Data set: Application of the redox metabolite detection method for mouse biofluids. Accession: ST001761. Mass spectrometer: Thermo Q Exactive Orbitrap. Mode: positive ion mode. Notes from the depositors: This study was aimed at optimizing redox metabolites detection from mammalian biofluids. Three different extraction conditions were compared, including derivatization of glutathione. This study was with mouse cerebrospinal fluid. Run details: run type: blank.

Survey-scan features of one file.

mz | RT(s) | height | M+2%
259.190 | 325 | 3.2e4 | -
256.132 | 326 | 4.4e4 | -
200.164 | 326 | 4.3e4 | -
370.431 | 326 | 3.5e4 | -
144.175 | 326 | 2.7e4 | -
388.393 | 328 | 6.3e4 | -
312.362 | 328 | 5.9e4 | -
358.201 | 328 | 4.3e4 | -
471.105 | 328 | 4.1e4 | -
159.100 | 328 | 3.9e4 | -
332.005 | 328 | 3.9e4 | -
200.201 | 328 | 3.8e4 | -
128.118 | 328 | 3.4e4 | -
120.065 | 328 | 3.4e4 | -
464.143 | 328 | 3.4e4 | -
79.021 | 328 | 3.2e4 | -
118.068 | 329 | 3.7e4 | -
708.486 | 329 | 3.4e4 | -
234.134 | 329 | 3.1e4 | -
178.986 | 331 | 3.0e4 | -
135.080 | 332 | 4.3e4 | -
125.082 | 332 | 3.8e4 | -
238.091 | 332 | 3.6e4 | -
139.112 | 332 | 3.3e4 | -
173.118 | 334 | 5.1e4 | -
308.279 | 334 | 4.6e4 | -
630.492 | 334 | 4.3e4 | -
194.997 | 334 | 3.9e4 | -
306.300 | 334 | 3.9e4 | -
111.055 | 334 | 3.7e4 | -
400.254 | 334 | 3.5e4 | -
284.331 | 334 | 3.2e4 | -
178.107 | 334 | 2.9e4 | -
510.311 | 335 | 3.5e4 | -
404.236 | 338 | 3.3e4 | -
212.078 | 340 | 5.8e4 | -
168.123 | 340 | 5.3e4 | -
550.217 | 340 | 3.8e4 | -
213.123 | 340 | 3.5e4 | -
621.439 | 340 | 3.2e4 | -
284.206 | 341 | 2.9e4 | -
533.387 | 343 | 4.3e4 | -
429.376 | 343 | 2.9e4 | -
173.119 | 344 | 4.6e4 | -
405.299 | 344 | 4.1e4 | -
145.170 | 344 | 3.8e4 | -
171.123 | 344 | 3.2e4 | -
235.119 | 346 | 6.8e4 | -
214.180 | 346 | 4.9e4 | -
270.315 | 346 | 3.6e4 | -
232.155 | 346 | 3.4e4 | -
99.055 | 346 | 3.0e4 | -
326.378 | 346 | 3.0e4 | -
212.078 | 347 | 6.6e4 | -
207.124 | 347 | 3.8e4 | -
190.100 | 347 | 3.8e4 | -
126.066 | 347 | 3.7e4 | -
476.322 | 347 | 3.2e4 | -
230.248 | 347 | 2.9e4 | -
164.118 | 347 | 2.9e4 | -
126.091 | 349 | 3.5e4 | -
120.065 | 349 | 3.4e4 | -
159.113 | 349 | 3.1e4 | -
196.017 | 350 | 4.1e4 | -
577.413 | 350 | 4.0e4 | -
686.200 | 350 | 3.6e4 | -
712.643 | 350 | 3.2e4 | -
225.196 | 350 | 3.1e4 | -
205.118 | 352 | 4.8e4 | -
108.081 | 352 | 4.0e4 | -
197.154 | 352 | 4.0e4 | -
142.086 | 352 | 3.5e4 | -
185.117 | 353 | 3.7e4 | -
122.071 | 355 | 3.7e4 | -
238.091 | 355 | 3.3e4 | -
400.254 | 355 | 3.1e4 | -
417.376 | 358 | 3.2e4 | -
173.118 | 359 | 5.7e4 | -
160.097 | 359 | 5.0e4 | -
170.118 | 359 | 4.4e4 | -
139.112 | 359 | 3.9e4 | -
104.067 | 359 | 3.8e4 | -
614.482 | 359 | 3.3e4 | -
308.279 | 361 | 4.8e4 | -
400.305 | 361 | 4.4e4 | -
283.175 | 361 | 4.2e4 | -
122.060 | 361 | 4.1e4 | -
291.252 | 361 | 3.1e4 | -
196.126 | 361 | 3.0e4 | -
278.269 | 362 | 5.1e4 | -
104.074 | 362 | 3.2e4 | -
103.956 | 362 | 2.9e4 | -
362.211 | 362 | 2.9e4 | -
193.159 | 364 | 3.4e4 | -
464.143 | 364 | 3.2e4 | -
191.104 | 364 | 2.9e4 | -
173.153 | 364 | 2.9e4 | -
174.992 | 365 | 4.5e4 | -
472.339 | 365 | 4.5e4 | -
144.175 | 365 | 4.3e4 | -
